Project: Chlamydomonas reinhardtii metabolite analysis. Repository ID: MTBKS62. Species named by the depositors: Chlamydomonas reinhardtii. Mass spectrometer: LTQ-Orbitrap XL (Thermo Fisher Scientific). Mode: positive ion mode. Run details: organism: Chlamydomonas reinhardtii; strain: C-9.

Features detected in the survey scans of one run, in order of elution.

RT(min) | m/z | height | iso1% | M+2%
31.50 | 151.0352 | 1.0e7 | 13 | -
31.74 | 171.0433 | 3.0e5 | - | -
31.74 | 170.0466 | 2.6e5 | - | -
31.74 | 187.0563 | 2.5e5 | - | -
31.79 | 831.2613 | 6.2e5 | 81 | -
31.99 | 151.0352 | 4.5e6 | - | -
32.52 | 1004.3303 | 2.0e6 | 42 | 13
32.68 | 1084.2966 | 2.3e5 | 39 | 17
33.00 | 181.9882 | 4.1e5 | - | -
33.11 | 558.5851 | 2.0e5 | 76 | -
33.22 | 174.1277 | 3.5e5 | - | -
33.53 | 167.0128 | 1.4e6 | - | -
33.59 | 193.9736 | 3.0e5 | - | -
33.69 | 553.9294 | 4.7e5 | - | -
33.74 | 167.0128 | 4.1e6 | 5 | 1
33.74 | 255.9440 | 3.3e5 | - | -
33.74 | 171.9917 | 2.8e5 | - | -
33.79 | 553.2610 | 1.2e6 | 84 | -
33.79 | 415.1975 | 1.1e6 | 42 | -
33.79 | 415.4481 | 1.0e6 | 2 | -
33.79 | 185.0233 | 4.1e5 | - | -
33.79 | 156.5925 | 3.2e5 | - | -
33.84 | 570.3248 | 4.9e5 | 70 | -
33.89 | 167.0128 | 3.6e6 | 6 | 1
34.40 | 179.0637 | 2.1e5 | - | -
34.51 | 187.1263 | 2.1e5 | 11 | -
34.71 | 179.0637 | 2.0e5 | - | -
34.87 | 1344.3992 | 2.6e5 | - | -
34.87 | 1343.6833 | 2.3e5 | 44 | -
34.92 | 1291.3921 | 4.6e5 | - | -
34.92 | 1291.2666 | 4.0e5 | 9 | -
34.92 | 1343.9701 | 3.8e5 | - | -
34.92 | 1344.1133 | 3.8e5 | - | -
34.92 | 199.9878 | 3.7e5 | - | -
34.92 | 1291.1412 | 3.4e5 | 95 | -
34.92 | 1291.0156 | 3.1e5 | 43 | -
34.92 | 1343.8269 | 3.0e5 | 16 | -
34.92 | 1475.7321 | 2.7e5 | - | -
34.92 | 1567.9634 | 2.1e5 | - | -
35.05 | 415.1975 | 1.5e6 | 36 | -
35.05 | 415.4482 | 1.2e6 | - | -
35.05 | 351.1201 | 7.0e5 | - | -
35.05 | 411.2031 | 5.6e5 | 59 | -
35.05 | 411.4537 | 5.4e5 | - | -
35.05 | 368.1273 | 2.1e5 | - | -
35.05 | 820.4027 | 2.0e5 | - | -
35.09 | 380.0320 | 3.1e6 | 15 | 11
35.09 | 379.0383 | 1.5e6 | 6 | 31
35.12 | 1080.2177 | 5.9e5 | 215 | -
35.16 | 554.2637 | 2.8e5 | - | -
35.20 | 1115.0534 | 6.0e5 | 29 | -
35.20 | 843.4539 | 2.6e5 | - | -
35.49 | 540.6122 | 4.9e6 | 12 | -
35.49 | 541.2803 | 2.1e6 | 3 | -
35.49 | 1114.5520 | 5.3e5 | - | -
35.49 | 874.4441 | 2.0e5 | - | -
36.00 | 586.6348 | 3.5e5 | - | -
36.04 | 1101.6961 | 1.1e7 | 68 | 26
36.04 | 540.9464 | 3.7e6 | - | -
36.04 | 1709.9695 | 1.7e6 | 97 | 54
36.04 | 551.3514 | 8.9e5 | 62 | -
36.84 | 534.9365 | 4.8e5 | 96 | -
37.32 | 535.6052 | 2.1e5 | - | -
38.02 | 378.0350 | 1.1e6 | - | -
38.40 | 378.0350 | 1.1e6 | - | -
38.89 | 548.6088 | 3.1e5 | - | -
39.51 | 810.4396 | 2.1e5 | 42 | -
39.73 | 378.0349 | 1.0e6 | - | -
